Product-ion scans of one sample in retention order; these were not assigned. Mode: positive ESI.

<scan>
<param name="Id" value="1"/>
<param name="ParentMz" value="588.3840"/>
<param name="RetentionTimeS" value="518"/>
<mz>227.204 588.389 585.426 586.408 447.283 567.489 246.922 586.052 309.281 310.318 585.879 157.123 301.196 239.073 435.367 585.638 158.020 176.105 573.441 564.751 181.100 81.070 572.315 175.134 228.201 164.145 233.183 291.220 549.478 177.113 512.358 585.957 290.197 183.178 220.070 567.439</mz>
<rel>999 930 215 200 167 164 158 158 152 146 143 122 119 113 113 110 107 107 107 104 101 98 98 95 95 92 92 89 89 86 86 86 83 81 81 81</rel>
</scan>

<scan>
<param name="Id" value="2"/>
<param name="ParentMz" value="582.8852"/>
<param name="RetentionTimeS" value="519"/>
<mz>227.201 116.068 123.119 580.934 243.164 581.382 88.864 562.542 579.906 573.634 115.116 319.267 579.432 193.140 228.209 372.023 546.517 580.475 97.099 233.166 559.370 139.056 429.285 543.466 580.522 311.227 330.237 581.271</mz>
<rel>999 345 330 324 299 278 273 258 232 216 206 206 206 180 170 170 170 170 165 165 165 160 160 160 160 149 149 149</rel>
</scan>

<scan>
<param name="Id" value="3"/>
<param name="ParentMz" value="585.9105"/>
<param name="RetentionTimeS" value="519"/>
<mz>227.200 585.910 582.406 582.905 583.508 228.201 583.899 133.085 109.080 583.392 283.267 183.160 257.131 301.225 584.409 211.164 549.470</mz>
<rel>999 417 142 121 88 83 77 52 50 48 46 45 44 44 44 43 41</rel>
</scan>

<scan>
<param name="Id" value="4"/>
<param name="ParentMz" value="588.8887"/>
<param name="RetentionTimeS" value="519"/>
<mz>227.200 588.885 586.414 183.176 585.905 255.234 486.809 196.805 199.166 561.898 228.203 286.850 585.413 585.947 301.212 372.284 162.084 586.923 334.186 171.144 585.511 124.083 215.130 229.217 446.346 147.117 229.139 243.174 585.822 172.103 175.086 279.193 79.052 86.062 97.062</mz>
<rel>999 839 248 210 193 140 130 125 121 118 116 113 104 104 101 101 92 92 89 87 87 84 82 82 80 77 77 77 77 75 75 75 72 72 72</rel>
</scan>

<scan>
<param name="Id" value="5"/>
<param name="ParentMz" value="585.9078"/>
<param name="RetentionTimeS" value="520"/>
<mz>227.201 585.911 228.207 583.503 558.037 337.250 117.056 582.867 582.911 87.044 583.407 115.085 583.371 567.508 97.106 564.578 125.133</mz>
<rel>999 237 97 73 68 67 60 60 60 59 54 52 51 43 42 42 40</rel>
</scan>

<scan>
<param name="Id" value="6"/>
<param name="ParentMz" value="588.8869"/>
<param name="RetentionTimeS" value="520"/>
<mz>227.201 588.891 585.909 228.203 586.404 95.085 302.203 199.168 146.089 586.048 117.089 183.177 586.915 255.238 558.051 586.503 380.434 157.128 568.502 223.166 585.463 115.069 168.125 345.723 331.222 229.158 247.996 400.287 418.100 125.133 130.083 277.886 160.108 523.060</mz>
<rel>999 849 324 219 190 118 100 89 78 75 73 71 71 69 69 64 60 57 57 53 53 51 51 50 48 47 47 46 44 43 43 43 42 40</rel>
</scan>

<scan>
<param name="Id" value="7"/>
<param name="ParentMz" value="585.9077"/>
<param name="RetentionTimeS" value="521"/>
<mz>227.201 585.907 255.230 228.206 583.502 199.165 367.280 582.578 89.060 449.810 414.764 549.525 115.092 583.430 345.233</mz>
<rel>999 308 119 114 70 69 57 57 55 47 44 44 43 43 41</rel>
</scan>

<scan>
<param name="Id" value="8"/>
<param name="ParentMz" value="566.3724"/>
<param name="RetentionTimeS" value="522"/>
<mz>566.370 227.200 282.283 310.308 255.226 564.394 563.335 301.198 563.889 233.171 228.204 117.092 125.019 183.172 563.385 265.250 286.704 311.314 294.219 417.745 85.102 243.165 149.127 127.037 199.147 279.189 280.176 545.453 236.180 281.290 298.267 564.331</mz>
<rel>999 436 175 137 131 105 95 82 80 63 58 52 51 48 44 43 43 43 42 41 39 38 37 36 36 36 36 36 35 35 35 35</rel>
</scan>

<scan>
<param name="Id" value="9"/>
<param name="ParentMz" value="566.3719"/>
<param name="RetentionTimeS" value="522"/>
<mz>566.373 227.200 564.389 310.311 228.202 282.279 563.893 283.257 99.082 85.103 233.176 117.052 199.169 281.296 373.780 452.216 320.240 427.803 207.839 345.723 203.125 309.323 507.332 563.619 87.025 319.285 87.044 109.095 168.137 244.172 359.275 246.135 543.947 545.479 563.511</mz>
<rel>999 511 145 135 101 99 76 53 44 43 42 39 39 38 35 32 30 30 29 29 28 28 28 28 27 26 25 25 25 25 25 25 25 25 25</rel>
</scan>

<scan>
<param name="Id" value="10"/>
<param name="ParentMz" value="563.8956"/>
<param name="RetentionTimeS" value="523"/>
<mz>227.202 561.322 228.202 283.263 282.282 561.400 562.325 263.234 560.378 183.174 273.219 517.980 556.208 95.083 509.597 328.353 87.043 133.086 312.292 231.146 310.266 516.130 109.103 561.106 255.184 311.174 470.306 543.490 561.875</mz>
<rel>999 510 325 231 205 155 134 132 114 101 96 91 91 89 84 81 79 76 76 74 71 71 66 66 63 63 63 63 61</rel>
</scan>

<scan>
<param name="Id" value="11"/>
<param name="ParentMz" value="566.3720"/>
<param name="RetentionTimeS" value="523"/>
<mz>566.375 227.198 310.311 564.398 282.278 133.085 563.903 283.294 300.292 117.090 175.132 309.718 229.211 563.356 311.291 283.256 219.178 508.856 117.057 249.162 279.184 248.240 309.331 432.354 529.444 121.101 199.169 299.235 323.257 564.511 415.248 112.076 532.549 282.309</mz>
<rel>999 199 157 117 114 100 98 87 75 72 63 54 53 53 51 50 45 45 38 36 36 35 35 35 35 33 33 33 33 33 32 31 31 28</rel>
</scan>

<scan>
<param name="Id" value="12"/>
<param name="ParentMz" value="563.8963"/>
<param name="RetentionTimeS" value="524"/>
<mz>227.199 561.320 563.899 310.311 282.283 233.172 327.336 163.147 281.293 562.315 117.072 309.327 524.585 560.356 561.378 113.136 227.108 311.292 101.099 448.264 515.262 557.370 118.084 422.899 97.095 152.146 333.199 431.360 524.923 561.847 85.100 279.188 317.226 377.191 483.823</mz>
<rel>999 672 655 630 580 249 195 187 182 178 174 174 174 170 170 141 141 137 133 133 133 133 129 129 124 124 124 124 112 112 108 108 108 108 104</rel>
</scan>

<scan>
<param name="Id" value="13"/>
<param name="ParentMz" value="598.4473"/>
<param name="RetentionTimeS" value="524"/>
<mz>598.441 115.110 117.090 214.155 173.156 185.136 115.085 233.172 301.714 99.082 355.293 231.197 595.388 81.029 175.135 579.505 463.365 133.084 289.232 301.220 243.180 159.141 343.264 145.125 429.269 351.295 261.727 279.230 445.315 272.189 580.515 482.370 595.716 233.231 212.034 425.299</mz>
<rel>999 333 175 161 138 121 115 61 61 55 50 49 48 48 47 46 45 42 39 39 38 34 34 33 31 30 29 29 29 29 29 28 28 27 27 27</rel>
</scan>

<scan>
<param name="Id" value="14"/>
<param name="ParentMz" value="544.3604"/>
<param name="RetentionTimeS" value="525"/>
<mz>544.364 227.200 109.106 117.091 157.098 199.170 541.357 117.055 155.102 332.311 236.019 214.158 541.895 273.183 519.210 449.304 541.386 171.141 209.911 416.369 472.451 499.331 393.332 527.535 542.467 228.205 282.262 315.260 430.285 478.305 158.080 137.136 222.983 421.240</mz>
<rel>999 282 121 118 115 115 115 112 112 112 103 100 100 94 94 91 88 85 85 85 79 76 73 73 73 70 70 70 70 70 67 64 64 61</rel>
</scan>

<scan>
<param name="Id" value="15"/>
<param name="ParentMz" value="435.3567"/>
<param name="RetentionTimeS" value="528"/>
<mz>98.984 433.297 213.003 116.995 267.174 194.997 433.360 198.995 197.013 267.143</mz>
<rel>999 111 78 76 65 61 60 50 46 45</rel>
</scan>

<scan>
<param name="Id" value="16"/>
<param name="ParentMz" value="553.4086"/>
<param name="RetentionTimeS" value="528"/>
<mz>283.262 282.280 296.262 203.186 114.057 87.045 89.055 550.145 551.371 214.155 550.358 148.125 550.633 131.071 117.083 357.290 173.097 194.101 551.620 551.703 389.086 550.540 270.318 364.153 209.008 99.079 105.070 137.132 190.891 170.105 215.161 261.173 344.274 535.462 255.248 518.499</mz>
<rel>999 859 789 736 718 701 701 684 648 631 631 614 614 561 543 543 526 526 526 526 508 508 491 491 473 456 456 456 456 438 438 438 438 438 421 421</rel>
</scan>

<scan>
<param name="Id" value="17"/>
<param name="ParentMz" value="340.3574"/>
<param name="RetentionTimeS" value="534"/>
<mz>338.343 217.122 336.664 185.133 238.125 111.118 153.154 144.144 193.091 337.817 303.303 338.163 337.287</mz>
<rel>999 768 749 692 634 595 538 461 461 442 404 384 346</rel>
</scan>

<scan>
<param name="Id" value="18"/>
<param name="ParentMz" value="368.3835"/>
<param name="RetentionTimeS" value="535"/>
<mz>309.250 145.022 95.091 135.118 300.111 212.232 149.134 157.079 366.372 199.167 317.281 144.136</mz>
<rel>999 973 867 815 789 657 605 605 578 526 526 447</rel>
</scan>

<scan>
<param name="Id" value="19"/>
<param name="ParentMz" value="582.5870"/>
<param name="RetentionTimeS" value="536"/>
<mz>582.584 564.571 280.300 298.309 284.293 565.571 316.322 566.577 300.319 115.088 271.281 254.250 562.521 338.265 535.517 564.490 95.085 283.256 565.423 263.238 288.696 561.482 132.995 189.165 297.038 247.936 311.308 189.114 437.722 270.319</mz>
<rel>999 859 327 301 243 173 101 61 59 52 52 51 51 49 47 47 44 44 44 43 42 41 40 40 40 39 39 36 36 35</rel>
</scan>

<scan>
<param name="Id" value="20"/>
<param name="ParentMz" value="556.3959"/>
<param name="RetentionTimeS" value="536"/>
<mz>87.046 554.422 117.093 186.106 175.129 124.090 254.302 81.032 233.166 462.392 257.228 283.267 219.216 255.161 133.077 357.286 536.536 171.143 265.174 265.228 409.019 118.093 181.111 203.142 394.177 497.383 417.372 301.216 510.432 167.156 191.103 215.131 199.141 299.089 403.356 145.079</mz>
<rel>999 991 563 563 444 420 396 373 373 365 357 357 317 301 293 293 293 285 270 262 262 254 254 254 254 254 246 238 238 230 230 230 222 222 222 214</rel>
</scan>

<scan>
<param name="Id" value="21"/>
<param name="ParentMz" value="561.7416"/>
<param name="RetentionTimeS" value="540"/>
<mz>282.280 310.311 281.296 559.476 299.306 309.328 559.389 327.337 311.312 81.032 175.133 233.178 186.116 244.168 559.868 117.090 157.109</mz>
<rel>999 975 223 179 176 162 153 152 97 56 50 50 48 45 43 42 42</rel>
</scan>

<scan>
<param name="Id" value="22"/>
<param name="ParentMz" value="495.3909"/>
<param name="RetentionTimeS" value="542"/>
<mz>98.985 435.365 453.332 267.178 457.345 187.038 454.334 81.068 87.045 491.207 265.257 279.147 397.238 493.545 436.370 116.995 283.260 284.266 155.005 431.347 175.136 311.311 436.939 484.743 230.174 293.294 119.082 230.054 455.345 493.235 453.290 458.298 464.357 477.316</mz>
<rel>999 163 163 148 100 95 90 83 83 80 73 73 73 73 68 63 63 63 60 60 58 58 55 55 53 53 50 50 50 48 43 43 43 40</rel>
</scan>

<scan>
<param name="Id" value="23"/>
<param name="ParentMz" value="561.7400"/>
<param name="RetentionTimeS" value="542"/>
<mz>282.280 310.310 559.466 299.306 559.381 327.336 281.291 283.284 309.325 311.310</mz>
<rel>999 945 197 183 160 136 106 72 52 47</rel>
</scan>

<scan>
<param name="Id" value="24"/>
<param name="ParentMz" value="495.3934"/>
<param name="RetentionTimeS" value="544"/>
<mz>98.984 267.172 454.342 187.039 453.328 457.352 435.361 453.296 81.070 423.245 468.363 435.130 87.042 449.239 339.340 412.189 434.357 493.473 435.320 476.378 493.326 169.198 257.233 305.237 439.389</mz>
<rel>999 245 197 140 134 128 114 97 91 86 86 83 68 63 60 60 60 60 57 54 51 49 49 46 46</rel>
</scan>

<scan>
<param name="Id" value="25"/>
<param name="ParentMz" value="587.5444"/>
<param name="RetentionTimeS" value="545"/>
<mz>587.550 558.018 584.515 585.480 137.134 191.799 261.261 243.224 584.387 117.090 244.167 324.282 554.869 585.426 175.132 269.038 419.114 585.384 213.137 349.284 586.039 585.290 191.033 273.179 321.250 101.061 408.212 299.316 359.205 173.155 291.217 371.962 139.112 363.052 435.988 565.512</mz>
<rel>999 103 103 67 50 47 47 45 43 42 42 42 42 41 39 39 39 39 38 38 38 35 34 34 34 33 33 31 31 30 30 27 26 26 25 25</rel>
</scan>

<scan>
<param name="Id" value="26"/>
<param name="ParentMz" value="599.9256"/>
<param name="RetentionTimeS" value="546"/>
<mz>597.525 227.200 255.232 115.090 599.922 87.043 213.150 597.435 355.310 175.131 196.002 468.357 325.246 139.149 356.312 218.999 229.215 319.271 353.286 173.161 228.229 338.241 451.826 228.204 373.301 315.221 197.019 300.262 363.228 555.464 89.062 116.090 117.090 266.740 374.308 554.369</mz>
<rel>999 492 462 329 284 241 205 181 160 151 127 127 112 109 103 100 100 100 100 97 97 97 97 94 94 91 87 87 87 87 85 85 85 85 85 85</rel>
</scan>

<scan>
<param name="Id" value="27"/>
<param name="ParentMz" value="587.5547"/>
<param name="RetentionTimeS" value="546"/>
<mz>587.549 585.470 584.575 101.060 269.323 236.081 239.223 532.257 571.324 115.113 310.304 531.244 560.387 290.728 585.253 585.421 227.198 559.870 153.138 105.070 115.089 271.064 386.299 560.034 103.036 213.151 226.167 584.534 308.290 558.053 581.113 585.893 125.090 255.234 323.275 557.975</mz>
<rel>999 132 101 76 74 72 67 67 67 65 65 65 65 63 61 61 60 60 58 56 56 56 56 56 54 54 52 52 50 47 47 47 45 45 45 45</rel>
</scan>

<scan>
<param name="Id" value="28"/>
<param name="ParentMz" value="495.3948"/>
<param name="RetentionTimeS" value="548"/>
<mz>98.984 435.362 267.171 492.515 457.336 116.992 454.326 95.085 145.026 188.784 98.963 493.216 245.154 437.206 159.104 229.043</mz>
<rel>999 202 157 83 79 64 62 58 57 54 51 49 48 47 41 41</rel>
</scan>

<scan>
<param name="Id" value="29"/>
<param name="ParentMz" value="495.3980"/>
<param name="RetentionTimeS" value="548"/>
<mz>98.983 435.370 267.172 457.340 187.037 453.335 87.046 492.552 173.023 239.159 432.206 80.972 100.991 139.114 454.338 298.128 455.343 493.514 268.171 256.241 436.130 325.092 493.307 116.992 308.832 402.809</mz>
<rel>999 266 176 161 142 130 86 75 67 67 63 61 59 57 52 50 50 50 48 46 46 44 44 40 40 40</rel>
</scan>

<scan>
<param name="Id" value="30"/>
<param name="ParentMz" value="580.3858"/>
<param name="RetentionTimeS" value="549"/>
<mz>580.384 117.093 244.166 564.573 561.477 227.201 578.421 315.309 298.306 285.292 296.296 233.181 565.573 155.176 175.137 282.279 310.236 577.919 204.149 478.834 295.287 145.095 284.290 577.506 467.301 560.462 578.750 310.313 545.475 101.058 123.119 349.250 482.859 87.042 134.090 322.200</mz>
<rel>999 404 271 260 251 217 205 170 167 165 162 150 147 133 127 127 118 118 113 107 104 101 101 98 95 95 95 92 92 90 90 90 90 87 87 87</rel>
</scan>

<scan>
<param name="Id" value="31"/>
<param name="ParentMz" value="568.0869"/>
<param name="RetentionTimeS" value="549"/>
<mz>282.280 310.312 565.567 566.568 311.314 281.297 327.339 283.284 299.306 309.329 117.093 227.201 312.317 328.343</mz>
<rel>999 880 627 326 229 227 193 175 146 117 71 52 42 42</rel>
</scan>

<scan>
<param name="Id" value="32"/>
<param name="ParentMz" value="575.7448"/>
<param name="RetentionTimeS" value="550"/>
<mz>117.091 175.133 233.178 291.218 573.366 572.528 99.077 101.093 81.032 244.161 331.208 157.122 572.430 255.226 259.846 227.204 268.987 476.783 563.398 324.294 186.123 457.302 573.528 317.304 572.383 185.135 296.269 161.128 262.193 234.991 282.272 302.728 507.149 87.047</mz>
<rel>999 282 247 221 219 204 194 181 171 146 128 126 126 118 113 106 101 101 101 91 83 83 83 81 81 78 78 75 75 73 73 73 73 70</rel>
</scan>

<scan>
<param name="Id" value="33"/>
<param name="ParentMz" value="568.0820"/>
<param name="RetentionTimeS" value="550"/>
<mz>282.280 310.310 565.569 566.575 311.312 283.281 299.307 281.296 309.323 327.337 300.313 117.091</mz>
<rel>999 825 721 330 280 142 128 97 96 82 81 53</rel>
</scan>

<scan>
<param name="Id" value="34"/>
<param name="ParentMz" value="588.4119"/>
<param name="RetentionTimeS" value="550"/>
<mz>586.049 101.058 321.170 233.171 186.126 273.184 247.835 407.303 123.117 531.251 175.132 567.579 204.154 430.299 115.072 525.843 586.466 168.128 310.312 565.391 573.527 245.939 283.268 149.133 244.162 291.211 291.183 588.406 235.160 408.275 173.134 199.167 151.152 368.754 524.498</mz>
<rel>999 894 894 850 835 805 790 745 671 671 656 641 597 567 552 552 552 537 537 537 537 522 522 507 507 477 462 462 447 447 417 417 403 373 373</rel>
</scan>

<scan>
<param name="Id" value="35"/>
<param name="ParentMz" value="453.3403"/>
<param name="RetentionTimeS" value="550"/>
<mz>453.334 187.039 98.983 435.327 249.215 228.076 451.230 115.078 437.512 436.367 343.089 188.041 313.128 435.364 281.201 334.023 173.159 449.773</mz>
<rel>999 642 153 66 64 54 54 51 51 44 42 35 35 35 34 32 29 29</rel>
</scan>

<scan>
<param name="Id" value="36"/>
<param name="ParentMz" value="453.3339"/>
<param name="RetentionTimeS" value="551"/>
<mz>453.337 187.036 98.983 201.182 436.365 95.092 394.377 100.987 199.137 121.089 284.266 372.056 427.245 116.988 199.168 268.171 267.173 289.157 381.308 451.152 435.358</mz>
<rel>999 646 242 93 89 81 73 55 51 49 47 43 43 41 41 41 39 39 39 39 32</rel>
</scan>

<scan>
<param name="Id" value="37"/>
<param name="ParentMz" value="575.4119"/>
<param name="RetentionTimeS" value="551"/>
<mz>117.092 186.123 233.173 175.130 573.359 204.156 244.168 291.224 81.031 575.406 313.197 215.149 282.284 572.524 234.177 115.073 294.204 302.720 332.226 274.185 176.149 563.321 244.199 387.779 206.132 262.187 447.277 407.302 573.498 232.168 287.284 288.984 320.266 146.112 389.774 430.291</mz>
<rel>999 450 416 312 278 240 226 224 156 145 136 131 131 129 120 111 108 104 97 95 93 93 88 88 84 84 84 81 79 77 77 75 75 72 72 72</rel>
</scan>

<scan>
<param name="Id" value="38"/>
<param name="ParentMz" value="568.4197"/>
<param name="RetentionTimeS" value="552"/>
<mz>310.310 282.279 565.568 566.569 283.282 311.317 309.326 281.294 327.335 299.309 117.093 175.137 227.200 233.177 328.338 132.101 99.081 284.296 146.112 291.217 312.321</mz>
<rel>999 896 726 392 301 236 190 179 167 163 74 67 59 57 57 50 48 47 45 45 40</rel>
</scan>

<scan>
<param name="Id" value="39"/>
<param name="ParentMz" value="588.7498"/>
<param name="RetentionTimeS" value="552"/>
<mz>117.090 186.124 81.031 286.853 177.057 255.159 329.199 238.067 274.936 207.016 342.316 455.923 335.269 387.225 586.061 291.221 151.141 329.166 387.352 545.390 175.132 244.165 313.211 92.061 154.126 311.294 186.102 267.172 571.556</mz>
<rel>999 617 592 592 555 543 493 469 456 432 419 419 407 407 395 382 370 370 370 370 358 358 358 345 345 333 321 321 321</rel>
</scan>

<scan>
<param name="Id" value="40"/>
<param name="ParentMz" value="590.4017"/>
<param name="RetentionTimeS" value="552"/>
<mz>587.551 590.404 588.554 117.089 588.398 87.043 177.058 310.310 81.031 175.135 587.428 327.336 244.175 587.040 215.151 233.166 326.846 582.746 98.953 131.070 355.067 154.048 247.828 305.878 547.894 302.703 191.152 216.146 566.135 165.087 588.498 324.291</mz>
<rel>999 815 495 249 241 217 215 194 170 160 136 134 131 131 124 120 115 108 93 91 91 86 86 86 86 84 79 79 79 76 76 74</rel>
</scan>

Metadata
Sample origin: Homo sapiens
Mass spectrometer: maXis
Study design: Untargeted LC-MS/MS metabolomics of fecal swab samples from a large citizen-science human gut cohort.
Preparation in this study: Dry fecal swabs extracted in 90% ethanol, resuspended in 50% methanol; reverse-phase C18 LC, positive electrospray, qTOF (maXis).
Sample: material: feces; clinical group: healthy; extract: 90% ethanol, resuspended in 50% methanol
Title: AmericanGut3K dataset
Tags: Fecal
MassIVE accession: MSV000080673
